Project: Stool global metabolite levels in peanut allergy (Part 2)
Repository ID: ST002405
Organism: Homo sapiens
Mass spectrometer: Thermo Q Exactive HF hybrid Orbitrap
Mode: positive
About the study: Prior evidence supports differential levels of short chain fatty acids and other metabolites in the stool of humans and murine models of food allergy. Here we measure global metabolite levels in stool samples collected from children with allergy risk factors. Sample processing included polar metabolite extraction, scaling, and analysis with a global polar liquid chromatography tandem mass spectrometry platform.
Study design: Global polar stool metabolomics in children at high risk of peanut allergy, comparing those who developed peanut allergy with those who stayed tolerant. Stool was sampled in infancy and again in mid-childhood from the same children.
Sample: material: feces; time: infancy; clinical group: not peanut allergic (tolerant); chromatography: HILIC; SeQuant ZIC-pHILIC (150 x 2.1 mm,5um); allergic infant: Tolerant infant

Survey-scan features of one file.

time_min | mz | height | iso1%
9.10 | 118.3913 | 2.5e5 | -
9.10 | 339.1783 | 1.9e5 | -
9.10 | 178.1083 | 1.4e5 | -
9.10 | 334.1843 | 1.3e5 | -
9.10 | 235.1664 | 1.1e5 | -
9.12 | 288.2042 | 3.3e5 | -
9.12 | 178.1073 | 1.8e5 | -
9.12 | 329.1722 | 1.5e5 | -
9.12 | 73.0785 | 1.2e5 | -
9.12 | 144.1021 | 1.1e5 | -
9.12 | 361.2458 | 1.1e5 | -
9.14 | 706.2399 | 4.9e5 | 25
9.14 | 611.1441 | 3.2e5 | 37
9.14 | 159.1132 | 3.2e5 | -
9.14 | 123.0968 | 2.0e5 | -
9.14 | 96.0814 | 1.7e5 | -
9.14 | 133.1056 | 1.7e5 | -
9.14 | 198.1974 | 1.4e5 | -
9.14 | 442.1896 | 1.2e5 | -
9.14 | 277.0907 | 1.2e5 | -
9.14 | 266.1012 | 1.2e5 | -
9.14 | 480.2208 | 1.2e5 | -
9.16 | 117.7820 | 4.4e5 | 29
9.16 | 118.3923 | 4.0e5 | -
9.16 | 77.0919 | 3.8e5 | -
9.16 | 218.1012 | 3.3e5 | -
9.16 | 117.7831 | 2.7e5 | 28
9.16 | 310.1745 | 1.9e5 | -
9.16 | 152.1286 | 1.9e5 | -
9.16 | 235.1639 | 1.4e5 | -
9.16 | 442.1944 | 1.3e5 | -
9.19 | 118.1327 | 5.0e5 | -
9.19 | 218.1032 | 3.4e5 | -
9.19 | 118.0661 | 2.2e5 | -
9.19 | 497.1971 | 2.1e5 | -
9.19 | 118.3683 | 2.1e5 | -
9.19 | 118.0410 | 2.0e5 | -
9.19 | 247.1276 | 1.6e5 | -
9.19 | 247.1299 | 1.5e5 | -
9.19 | 194.1022 | 1.3e5 | -
9.19 | 118.4879 | 1.2e5 | -
9.19 | 329.1757 | 1.0e5 | -
9.19 | 113.1077 | 1.0e5 | -
9.21 | 260.1956 | 3.4e5 | -
9.21 | 171.1132 | 3.3e5 | -
9.21 | 118.0734 | 2.9e5 | -
9.21 | 189.0743 | 2.7e5 | -
9.21 | 117.8059 | 2.5e5 | -
9.21 | 250.1385 | 2.4e5 | -
9.21 | 72.0702 | 1.5e5 | -
9.21 | 120.0811 | 1.0e5 | -
9.21 | 86.3625 | 8.3e4 | -
9.24 | 260.1981 | 4.9e5 | -
9.24 | 250.1412 | 3.8e5 | -
9.24 | 159.1134 | 2.7e5 | -
9.24 | 227.1014 | 1.7e5 | -
9.24 | 310.1774 | 1.7e5 | -
9.24 | 378.2113 | 1.1e5 | -
9.26 | 135.1020 | 5.8e5 | -
9.26 | 497.2018 | 1.9e5 | 18
9.26 | 189.0731 | 1.6e5 | -
9.26 | 519.1776 | 1.2e5 | -
9.26 | 226.1198 | 8.9e4 | -
9.28 | 261.1457 | 5.5e5 | -
9.28 | 90.0556 | 3.2e5 | -
9.28 | 166.0867 | 2.9e5 | -
9.28 | 155.0433 | 1.9e5 | -
9.28 | 205.0962 | 1.7e5 | -
9.28 | 342.1408 | 1.6e5 | -
9.28 | 519.1829 | 1.3e5 | -
9.28 | 226.1173 | 1.2e5 | -
9.28 | 527.1620 | 1.2e5 | -
9.28 | 116.0248 | 1.2e5 | -
9.28 | 282.1069 | 1.1e5 | -
9.28 | 278.1586 | 1.1e5 | -
9.31 | 261.1433 | 5.8e5 | -
9.31 | 218.1126 | 5.5e5 | -
9.31 | 347.0970 | 3.3e5 | -
9.31 | 177.0874 | 3.1e5 | -
9.31 | 279.0995 | 2.6e5 | -
9.31 | 194.1032 | 2.4e5 | -
9.31 | 266.1100 | 1.3e5 | -
9.31 | 522.2031 | 1.3e5 | -
9.31 | 184.0608 | 1.2e5 | -
9.31 | 227.1035 | 1.2e5 | -
9.31 | 167.0921 | 1.2e5 | -
9.31 | 388.2098 | 1.1e5 | -
9.31 | 211.0715 | 1.0e5 | -
9.31 | 300.1275 | 1.0e5 | -
9.31 | 388.2540 | 9.2e4 | -
9.33 | 224.0927 | 3.8e5 | -
9.33 | 146.1179 | 3.3e5 | -
9.33 | 279.1023 | 2.2e5 | -
9.33 | 347.0931 | 2.2e5 | -
9.33 | 345.2263 | 2.0e5 | -
9.33 | 342.1373 | 2.0e5 | -
9.33 | 527.1565 | 1.4e5 | -
9.33 | 215.1382 | 1.2e5 | -
9.33 | 228.0313 | 1.2e5 | -
9.35 | 146.9808 | 4.6e5 | -
